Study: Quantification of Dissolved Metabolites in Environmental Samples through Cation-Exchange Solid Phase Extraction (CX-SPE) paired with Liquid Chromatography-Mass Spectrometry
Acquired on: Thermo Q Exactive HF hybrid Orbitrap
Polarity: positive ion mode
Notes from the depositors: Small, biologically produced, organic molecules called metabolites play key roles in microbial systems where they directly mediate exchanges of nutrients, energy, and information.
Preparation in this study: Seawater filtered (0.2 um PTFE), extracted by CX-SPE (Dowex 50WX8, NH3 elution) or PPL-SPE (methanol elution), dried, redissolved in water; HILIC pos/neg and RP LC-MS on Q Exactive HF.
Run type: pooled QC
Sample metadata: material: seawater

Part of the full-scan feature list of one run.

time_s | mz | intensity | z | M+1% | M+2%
1253 | 424.864 | 2.2e4 | - | - | -
1253 | 285.229 | 1.9e4 | - | - | -
1253 | 353.936 | 1.6e4 | - | - | -
1254 | 232.912 | 1.5e4 | - | - | -
1254 | 144.934 | 1.4e4 | - | - | -
1255 | 80.948 | 5.4e4 | - | - | -
1255 | 136.950 | 3.2e4 | - | - | -
1255 | 139.123 | 5.3e4 | - | - | -
1257 | 111.039 | 1.6e4 | - | - | -
1257 | 146.926 | 2.1e4 | - | - | -
1257 | 181.122 | 1.4e4 | - | - | -
1258 | 227.175 | 2.3e4 | - | - | -
1258 | 216.096 | 1.6e4 | - | - | -
1260 | 226.905 | 3.8e4 | - | - | -
1260 | 128.071 | 1.3e4 | - | - | -
1261 | 202.934 | 3.1e4 | - | - | -
1261 | 140.972 | 1.5e4 | - | - | -
1261 | 274.944 | 1.4e4 | - | - | -
1264 | 223.977 | 1.5e4 | - | - | -
1264 | 230.065 | 1.4e4 | - | - | -
1265 | 184.920 | 3.4e4 | - | - | -
1265 | 290.884 | 3.2e4 | - | - | -
1265 | 286.859 | 2.7e4 | - | - | -
1265 | 164.067 | 2.5e4 | - | - | -
1265 | 239.923 | 2.2e4 | - | - | -
1267 | 268.894 | 6.2e4 | - | - | -
1267 | 178.986 | 2.8e4 | - | - | -
1267 | 294.874 | 1.9e4 | - | - | -
1268 | 304.861 | 2.2e4 | - | - | -
1268 | 274.936 | 1.5e4 | - | - | -
1268 | 222.950 | 1.5e4 | - | - | -
1270 | 119.040 | 5.5e4 | - | - | -
1271 | 78.956 | 4.5e4 | - | - | -
1271 | 186.953 | 1.7e4 | - | - | -
1271 | 344.853 | 1.4e4 | - | - | -
1272 | 181.034 | 1.0e5 | - | - | -
1272 | 340.882 | 8.1e4 | - | - | -
1272 | 208.934 | 2.8e4 | - | - | -
1272 | 238.889 | 2.3e4 | - | - | -
1273 | 129.957 | 3.9e4 | - | - | -
1273 | 130.958 | 2.4e4 | - | - | -
1273 | 526.884 | 2.2e4 | - | - | -
1273 | 332.869 | 2.1e4 | - | - | -
1273 | 179.061 | 1.5e4 | - | - | -
1273 | 174.001 | 1.5e4 | - | - | -
1273 | 334.865 | 1.3e4 | - | - | -
1274 | 326.852 | 2.1e4 | - | - | -
1274 | 212.936 | 1.8e4 | - | - | -
1275 | 121.966 | 2.6e4 | - | - | -
1275 | 252.929 | 1.6e4 | - | - | -
1275 | 270.909 | 1.6e4 | - | - | -
1275 | 474.269 | 1.3e4 | - | - | -
1275 | 194.998 | 1.3e4 | - | - | -
1276 | 318.901 | 6.0e4 | - | - | -
1276 | 446.846 | 2.4e4 | - | - | -
1276 | 164.971 | 1.7e4 | - | - | -
1276 | 228.902 | 1.5e4 | - | - | -
1276 | 200.968 | 1.4e4 | - | - | -
1276 | 135.102 | 1.4e4 | - | - | -
1276 | 398.841 | 1.4e4 | - | - | -
1276 | 366.874 | 1.3e4 | - | - | -
1277 | 374.904 | 4.4e4 | - | - | -
1277 | 230.917 | 4.1e4 | - | - | -
1277 | 308.886 | 3.1e4 | - | - | -
1277 | 232.912 | 1.6e4 | - | - | -
1277 | 362.898 | 1.3e4 | - | - | -
1278 | 161.050 | 7.5e4 | - | - | -
1278 | 244.906 | 2.5e4 | - | - | -
1278 | 382.849 | 1.6e4 | - | - | -
1279 | 292.876 | 4.9e4 | - | - | -
1279 | 203.956 | 3.8e4 | - | - | -
1280 | 438.843 | 2.4e4 | - | - | -
1280 | 141.984 | 1.7e4 | - | - | -
1281 | 157.029 | 3.7e4 | - | - | -
1281 | 296.927 | 2.4e4 | - | - | -
1281 | 242.914 | 1.4e4 | - | - | -
1281 | 401.887 | 1.4e4 | - | - | -
1282 | 120.024 | 5.2e4 | - | - | -
1282 | 374.858 | 2.0e4 | - | - | -
1282 | 218.949 | 1.4e4 | - | - | -
1283 | 123.041 | 4.1e4 | - | - | -
1283 | 142.948 | 2.5e4 | - | - | -
1283 | 111.040 | 1.6e4 | - | - | -
1285 | 458.025 | 1.6e4 | - | - | -
1285 | 548.866 | 1.4e4 | - | - | -
1286 | 189.020 | 2.7e4 | - | - | -
1288 | 296.918 | 5.5e4 | - | - | -
1288 | 186.912 | 4.5e4 | - | - | -
1288 | 442.860 | 1.3e4 | - | - | -
1289 | 221.017 | 2.7e4 | - | - | -
1289 | 476.842 | 1.4e4 | - | - | -
1290 | 164.930 | 3.8e4 | - | - | -
1290 | 218.936 | 3.0e4 | - | - | -
1290 | 418.893 | 2.2e4 | - | - | -
1290 | 140.021 | 1.9e4 | - | - | -
1292 | 96.081 | 1.1e5 | - | - | -
1292 | 141.102 | 1.0e5 | - | - | -
1292 | 101.108 | 9.4e4 | - | - | -
1292 | 139.087 | 9.0e4 | - | - | -
1292 | 143.082 | 7.6e4 | - | - | -
1292 | 148.087 | 7.2e4 | - | - | -
1292 | 164.082 | 6.8e4 | - | - | -
1292 | 175.098 | 6.7e4 | - | - | -
